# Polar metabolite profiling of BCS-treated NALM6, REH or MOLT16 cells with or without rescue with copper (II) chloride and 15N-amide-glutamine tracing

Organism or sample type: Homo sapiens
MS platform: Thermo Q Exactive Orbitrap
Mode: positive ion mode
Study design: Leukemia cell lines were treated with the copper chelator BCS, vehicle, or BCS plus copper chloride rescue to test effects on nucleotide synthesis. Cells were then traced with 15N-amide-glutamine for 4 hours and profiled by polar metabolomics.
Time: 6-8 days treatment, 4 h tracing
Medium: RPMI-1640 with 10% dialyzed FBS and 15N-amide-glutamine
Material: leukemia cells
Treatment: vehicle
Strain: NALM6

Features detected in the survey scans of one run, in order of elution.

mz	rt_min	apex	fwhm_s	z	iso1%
114.055	9.76	1.7e5	18	-	-
115.039	9.76	1.1e5	10	-	-
184.095	9.78	3.9e5	9	-	-
345.104	9.78	3.7e5	12	-	-
96.044	9.78	3.3e5	20	-	-
393.101	9.78	1.4e5	6	-	-
711.115	9.81	2.6e5	12	1	45
200.184	9.81	1.4e5	89	-	-
284.031	9.81	1.3e5	7	-	-
93.021	9.81	1.2e5	32	-	-
154.990	9.83	3.7e5	50	-	-
658.158	9.83	1.8e5	6	-	-
157.061	9.83	1.4e5	10	-	-
228.990	9.83	1.2e5	7	-	-
132.102	9.83	1.1e5	41	-	-
393.289	9.83	1.1e5	87	-	-
691.132	9.86	5.9e5	10	1	26
74.024	9.86	3.2e5	10	-	-
144.982	9.86	2.5e5	65	-	-
76.459	9.86	2.0e5	9	-	-
837.139	9.86	1.7e5	7	-	-
354.102	9.86	1.6e5	15	-	-
748.093	9.86	1.0e5	6	-	-
158.165	9.86	8.3e4	25	-	-
318.080	9.86	7.4e4	16	-	-
116.034	9.88	6.0e5	13	-	-
90.091	9.88	2.4e5	41	-	-
530.055	9.88	2.2e5	16	-	-
123.040	9.88	1.9e5	38	-	-
199.144	9.88	1.4e5	41	-	-
225.087	9.88	1.3e5	9	-	-
570.128	9.88	1.3e5	9	-	-
176.055	9.88	1.3e5	16	-	-
560.077	9.88	1.2e5	12	-	-
713.116	9.88	1.1e5	9	-	-
135.042	9.88	1.1e5	7	-	-
92.046	9.88	1.0e5	12	-	-
128.071	9.88	1.0e5	74	-	-
140.034	9.88	9.1e4	12	-	-
120.102	9.88	6.8e4	10	-	-
280.135	9.91	3.8e5	74	-	-
310.112	9.91	3.0e5	35	-	-
159.113	9.91	2.8e5	102	-	-
584.144	9.91	2.8e5	24	-	-
239.148	9.91	2.4e5	65	-	-
376.025	9.91	1.9e5	12	-	-
140.011	9.91	1.7e5	23	-	-
244.165	9.91	1.0e5	7	-	-
126.266	9.91	9.4e4	10	-	-
437.091	9.93	4.2e5	19	1	17
454.118	9.93	3.1e5	15	-	-
543.026	9.93	2.9e5	13	-	-
478.098	9.93	2.7e5	13	-	-
336.139	9.93	2.2e5	13	-	-
154.050	9.93	1.9e5	22	-	-
136.112	9.93	1.4e5	58	-	-
177.033	9.93	1.1e5	10	-	-
281.097	9.93	1.1e5	9	-	-
301.052	9.93	1.0e5	15	-	-
168.011	9.93	8.8e4	13	-	-
309.078	9.93	8.8e4	9	-	-
459.073	9.95	4.1e5	18	1	19
398.080	9.95	2.7e5	13	-	-
494.093	9.95	1.4e5	13	-	-
497.077	9.95	1.3e5	15	-	-
322.088	9.95	1.2e5	12	-	-
378.067	9.95	1.1e5	12	-	-
113.964	9.95	8.5e4	34	-	-
100.076	9.95	7.5e4	19	-	-
101.060	9.95	6.6e4	16	-	-
158.081	9.95	6.5e4	10	-	-
193.143	9.95	6.4e4	7	-	-
317.096	9.98	1.5e5	19	-	-
135.102	9.98	7.3e4	35	-	-
195.003	10.00	1.9e5	16	-	-
144.138	10.00	8.8e4	16	-	-
229.199	10.00	7.7e4	25	-	-
164.143	10.00	6.9e4	12	-	-
126.022	10.03	6.5e5	6	-	-
147.077	10.03	5.8e5	13	-	-
166.063	10.03	2.9e5	24	-	-
130.055	10.03	2.3e5	18	-	-
202.071	10.03	1.9e5	29	-	-
280.101	10.03	1.9e5	28	-	-
394.077	10.03	1.8e5	12	-	-
247.092	10.03	1.7e5	13	-	-
350.087	10.03	1.7e5	12	-	-
409.088	10.03	1.3e5	6	-	-
173.056	10.03	9.4e4	9	-	-
230.027	10.03	7.9e4	12	-	-
189.051	10.03	7.9e4	26	-	-
202.180	10.03	7.4e4	16	-	-
123.100	10.03	7.3e4	22	-	-
477.079	10.05	4.5e5	21	1	24
321.044	10.05	3.0e5	15	-	-
321.052	10.05	2.6e5	13	-	-
602.156	10.05	2.4e5	15	-	-
190.071	10.05	2.0e5	47	-	-
227.183	10.05	1.2e5	58	-	-
198.186	10.05	1.2e5	56	-	-
448.047	10.05	1.1e5	13	-	-
155.082	10.05	9.9e4	16	-	-
150.128	10.05	9.1e4	67	-	-
215.016	10.05	8.7e4	13	-	-
329.047	10.05	8.0e4	15	-	-
270.044	10.05	7.7e4	12	-	-
158.154	10.08	5.8e5	70	-	-
131.118	10.08	5.7e5	28	-	-
252.071	10.08	3.1e5	32	-	-
277.054	10.08	2.0e5	15	-	-
143.034	10.08	1.4e5	21	-	-
187.024	10.08	1.4e5	12	-	-
256.093	10.08	1.1e5	26	-	-
193.008	10.08	1.0e5	12	-	-
273.071	10.08	9.9e4	38	-	-
119.090	10.08	9.0e4	6	-	-
160.133	10.08	9.0e4	16	-	-
102.128	10.08	7.6e4	18	-	-
130.159	10.08	7.1e4	18	-	-
194.118	10.08	7.0e4	18	-	-
236.998	10.08	6.5e4	18	-	-
234.060	10.10	2.2e5	40	-	-
136.087	10.10	1.3e5	32	-	-
123.067	10.10	1.0e5	9	-	-
303.089	10.10	9.0e4	10	-	-
166.097	10.10	8.6e4	16	-	-
97.028	10.10	7.9e4	12	-	-
417.043	10.10	7.9e4	6	-	-
143.082	10.10	7.2e4	16	-	-
132.089	10.10	6.2e4	21	-	-
178.036	10.10	5.9e4	12	-	-
175.090	10.13	1.1e5	77	-	-
792.147	10.13	9.4e4	9	-	-
166.014	10.13	8.1e4	12	-	-
157.134	10.13	7.6e4	86	-	-
177.087	10.13	7.3e4	21	-	-
380.098	10.13	7.1e4	9	-	-
138.066	10.13	7.1e4	13	-	-
166.081	10.15	1.8e5	23	-	-
338.036	10.15	1.3e5	15	-	-
633.066	10.15	9.7e4	9	-	-
212.043	10.18	4.1e5	13	-	-
774.144	10.18	1.9e5	9	1	66
320.107	10.18	1.4e5	13	-	-
422.035	10.18	1.3e5	10	-	-
773.146	10.18	1.2e5	6	-	-
653.047	10.18	1.2e5	9	-	-
756.133	10.18	9.0e4	10	1	71
652.050	10.18	8.6e4	7	-	-
344.057	10.18	8.5e4	64	-	-
319.064	10.18	6.9e4	10	-	-
383.096	10.18	6.6e4	7	-	-
182.009	10.18	5.8e4	13	-	-
316.054	10.20	6.5e5	13	1	10
630.067	10.20	4.6e5	12	-	-
167.068	10.20	3.7e5	16	-	-
626.109	10.20	3.1e5	12	1	62
72.044	10.20	2.7e5	23	-	-
384.093	10.20	2.1e5	16	-	-
450.017	10.20	1.9e5	13	-	-
209.077	10.20	1.8e5	41	-	-
406.005	10.20	1.7e5	16	-	-
615.150	10.20	1.4e5	9	-	-
292.102	10.20	1.3e5	18	-	-
423.032	10.20	1.2e5	9	-	-
348.069	10.20	1.0e5	21	-	-
257.041	10.20	9.6e4	9	-	-
242.175	10.20	9.3e4	19	-	-
760.577	10.20	9.0e4	23	-	-
184.093	10.20	7.4e4	10	-	-
380.117	10.20	6.4e4	13	-	-
631.065	10.22	6.1e5	12	-	-
632.062	10.22	4.7e5	12	-	-
139.052	10.22	4.2e5	12	-	-
111.092	10.22	2.6e5	9	-	-
617.144	10.22	2.2e5	13	-	-
260.052	10.22	2.0e5	9	-	-
145.063	10.22	1.7e5	12	-	-
405.008	10.22	1.5e5	12	-	-
189.197	10.22	1.1e5	67	-	-
174.998	10.22	1.0e5	32	-	-
159.158	10.22	7.9e4	24	-	-
360.091	10.22	7.0e4	6	-	-
279.070	10.22	6.8e4	26	-	-
187.073	10.25	3.9e5	10	-	-
277.115	10.25	2.0e5	15	-	-
625.111	10.25	1.7e5	13	-	-
452.012	10.25	1.3e5	23	-	-
326.052	10.25	1.1e5	7	-	-
258.060	10.25	9.5e4	43	-	-
208.082	10.25	9.2e4	41	-	-
965.094	10.25	8.7e4	15	-	-
178.123	10.25	8.4e4	61	-	-
274.091	10.25	7.9e4	6	-	-
283.076	10.27	2.6e5	26	-	-
360.112	10.27	2.4e5	22	-	-
267.005	10.27	2.2e5	28	-	-
352.099	10.27	2.1e5	10	-	-
266.086	10.27	2.0e5	43	-	-
255.008	10.27	1.9e5	26	-	-
225.080	10.27	1.6e5	21	-	-
216.050	10.27	1.4e5	24	-	-
348.091	10.27	1.3e5	23	-	-
356.128	10.27	1.3e5	10	-	-
444.043	10.27	1.2e5	18	-	-
616.148	10.27	1.2e5	7	-	-
175.043	10.27	1.1e5	18	-	-
436.107	10.27	9.5e4	38	-	-
194.055	10.27	8.9e4	12	-	-
184.096	10.27	8.0e4	15	-	-
292.065	10.27	6.5e4	12	-	-
214.035	10.30	6.0e5	13	-	-
215.066	10.30	3.5e5	15	-	-
255.064	10.30	3.5e5	13	-	-
407.042	10.30	3.2e5	13	-	-
410.072	10.30	3.1e5	18	-	-
451.049	10.30	3.1e5	16	-	-
190.035	10.30	3.0e5	36	-	-
248.076	10.30	2.4e5	26	-	-
486.089	10.30	2.4e5	15	-	-
504.100	10.30	1.9e5	15	-	-
329.004	10.30	1.9e5	74	-	-
147.029	10.30	1.8e5	19	-	-
231.061	10.30	1.7e5	18	-	-
282.081	10.30	1.4e5	32	-	-
418.118	10.30	1.3e5	16	-	-
305.989	10.30	1.2e5	24	-	-
246.060	10.30	1.0e5	19	-	-
212.065	10.30	1.0e5	18	-	-
289.066	10.30	9.2e4	16	-	-
468.077	10.30	9.2e4	12	-	-
415.028	10.30	8.3e4	19	-	-
472.129	10.30	8.1e4	15	-	-
126.019	10.30	7.9e4	15	-	-
309.226	10.30	7.2e4	15	-	-
203.067	10.32	6.3e5	7	-	-
188.055	10.32	6.3e5	6	-	-
321.091	10.32	6.2e5	6	-	-
147.077	10.32	6.0e5	6	-	-
249.107	10.32	5.9e5	6	-	-
384.076	10.32	5.9e5	6	-	-
116.071	10.32	5.8e5	7	-	-
322.075	10.32	5.4e5	19	-	-
324.091	10.32	5.3e5	9	-	-
247.092	10.32	4.8e5	4	-	-
126.022	10.32	4.8e5	6	-	-
460.093	10.32	4.4e5	12	-	-
251.087	10.32	4.2e5	6	-	-
365.080	10.32	3.9e5	6	1	30
319.075	10.32	3.8e5	6	-	-
294.081	10.32	3.5e5	34	-	-
277.102	10.32	3.5e5	6	-	-
185.092	10.32	3.5e5	7	-	-
340.086	10.32	3.4e5	16	-	-
276.070	10.32	3.3e5	27	-	-
366.064	10.32	3.2e5	6	-	-
427.086	10.32	3.1e5	13	-	-
112.087	10.32	3.0e5	7	-	-
232.081	10.32	2.9e5	9	-	-
386.092	10.32	2.8e5	4	-	-
137.082	10.32	2.8e5	12	-	-
170.045	10.32	2.7e5	13	-	-
303.081	10.32	2.7e5	7	-	-
233.076	10.32	2.7e5	9	-	-
368.080	10.32	2.7e5	12	-	-
289.054	10.32	2.7e5	6	-	-
217.082	10.32	2.6e5	9	-	-
445.097	10.32	2.5e5	12	-	-
140.082	10.32	2.3e5	15	-	-
219.097	10.32	2.3e5	4	-	-
385.060	10.32	2.2e5	6	-	-
338.118	10.32	2.1e5	16	-	-
278.098	10.32	2.1e5	6	-	-
110.071	10.32	2.0e5	9	-	-
130.055	10.32	2.0e5	9	-	-
235.056	10.32	1.8e5	21	-	-
333.044	10.32	1.7e5	10	-	-
86.060	10.32	1.7e5	77	-	-
339.101	10.32	1.7e5	9	-	-
295.112	10.32	1.7e5	12	-	-
236.076	10.32	1.6e5	67	-	-
257.076	10.32	1.5e5	18	-	-
245.076	10.32	1.5e5	24	-	-
189.087	10.32	1.5e5	10	-	-
412.088	10.32	1.4e5	25	-	-
173.056	10.32	1.4e5	10	-	-
265.102	10.32	1.4e5	21	-	-
242.065	10.32	1.4e5	25	-	-
155.082	10.32	1.3e5	22	-	-
73.076	10.32	1.3e5	13	-	-
305.097	10.32	1.2e5	22	-	-
153.066	10.32	1.2e5	12	-	-
287.086	10.32	1.2e5	19	-	-
239.066	10.32	1.2e5	15	-	-
218.066	10.32	1.2e5	47	-	-
149.070	10.32	1.2e5	13	-	-
259.092	10.32	1.2e5	22	-	-
166.090	10.32	1.1e5	12	-	-
268.985	10.32	1.0e5	25	-	-
168.069	10.32	1.0e5	10	-	-
155.093	10.32	9.3e4	10	-	-
155.045	10.32	9.3e4	28	-	-
137.071	10.32	9.2e4	77	-	-
262.091	10.32	9.0e4	10	-	-
114.066	10.32	8.9e4	22	-	-
478.102	10.32	8.5e4	9	-	-
409.076	10.32	8.4e4	15	-	-
169.062	10.32	8.1e4	12	-	-
312.091	10.32	7.7e4	40	-	-
167.034	10.32	7.1e4	59	-	-
167.045	10.32	7.1e4	13	-	-
335.106	10.32	6.6e4	7	-	-
131.034	10.35	6.8e5	25	-	-
260.076	10.35	2.8e5	24	-	-
304.065	10.35	2.7e5	53	-	-
185.056	10.35	2.4e5	12	-	-
142.050	10.35	1.9e5	43	-	-
203.103	10.35	1.6e5	12	-	-
222.061	10.35	1.0e5	34	-	-
249.071	10.35	1.0e5	35	-	-
146.981	10.35	9.7e4	59	-	-
406.096	10.35	9.6e4	18	-	-
134.118	10.35	9.5e4	44	-	-
87.055	10.35	9.3e4	25	-	-
272.076	10.35	8.6e4	21	-	-
323.107	10.35	8.1e4	13	-	-
305.049	10.35	8.0e4	30	-	-
115.050	10.35	7.3e4	28	-	-
316.065	10.35	7.3e4	25	-	-
230.065	10.37	6.7e5	19	-	-
228.071	10.37	6.3e5	13	-	-
146.045	10.37	4.9e5	26	-	-
286.076	10.37	4.4e5	16	-	-
275.086	10.37	4.2e5	19	-	-
433.038	10.37	3.8e5	21	-	-
128.034	10.37	3.5e5	28	-	-
156.029	10.37	3.4e5	19	-	-
157.013	10.37	3.3e5	13	-	-
757.082	10.37	2.5e5	12	-	-
235.092	10.37	2.3e5	19	-	-
266.097	10.37	2.2e5	12	-	-
129.018	10.37	2.0e5	18	-	-
175.024	10.37	1.9e5	15	-	-
462.054	10.37	1.9e5	16	-	-
358.097	10.37	1.7e5	31	-	-
425.053	10.37	1.7e5	13	-	-
118.050	10.37	1.5e5	18	-	-
194.066	10.37	1.4e5	21	-	-
113.023	10.37	1.4e5	28	-	-
254.086	10.37	1.3e5	15	-	-
351.102	10.37	1.3e5	37	-	-
335.096	10.37	1.3e5	43	-	-
352.086	10.37	1.3e5	38	-	-
211.045	10.37	1.2e5	10	-	-
234.108	10.37	1.2e5	21	-	-
420.097	10.37	1.2e5	9	-	-
249.000	10.37	1.2e5	13	-	-
467.009	10.37	1.1e5	21	-	-
245.065	10.37	1.1e5	46	-	-
144.029	10.37	1.1e5	21	-	-
193.034	10.37	1.1e5	10	-	-
307.064	10.37	1.0e5	31	-	-
215.055	10.37	1.0e5	15	-	-
325.075	10.37	1.0e5	10	-	-
275.075	10.37	1.0e5	31	-	-
378.102	10.37	9.6e4	34	-	-
200.056	10.37	9.3e4	18	-	-
197.056	10.37	8.9e4	15	-	-
256.030	10.37	8.7e4	19	-	-
249.045	10.37	8.6e4	7	-	-
338.071	10.37	7.9e4	40	-	-
130.086	10.37	7.4e4	92	-	-
277.138	10.37	7.4e4	9	-	-
215.016	10.40	1.8e5	13	-	-
112.039	10.42	6.0e5	39	-	-
213.048	10.42	3.4e5	12	-	-
365.067	10.42	2.4e5	27	-	-
351.046	10.42	1.8e5	10	-	-
232.042	10.42	1.4e5	44	-	-
332.060	10.42	1.3e5	31	-	-
473.031	10.42	1.1e5	18	-	-
143.035	10.42	9.5e4	15	-	-
139.040	10.42	9.0e4	13	-	-
162.040	10.42	9.0e4	37	-	-
366.101	10.44	4.8e5	15	-	-
164.056	10.44	3.5e5	15	-	-
171.040	10.44	2.2e5	15	-	-
291.081	10.44	1.9e5	22	-	-
225.980	10.44	9.0e4	22	-	-
442.097	10.47	7.7e4	21	-	-
210.040	10.49	6.9e4	12	-	-
168.029	10.52	4.5e5	13	-	-
99.079	10.52	3.8e5	6	-	-
158.045	10.52	3.2e5	15	-	-
179.093	10.52	2.6e5	6	-	-
196.120	10.52	2.5e5	7	-	-
153.077	10.52	2.4e5	9	-	-
186.040	10.52	2.0e5	15	-	-
141.018	10.52	1.7e5	31	-	-
169.013	10.52	1.3e5	12	-	-
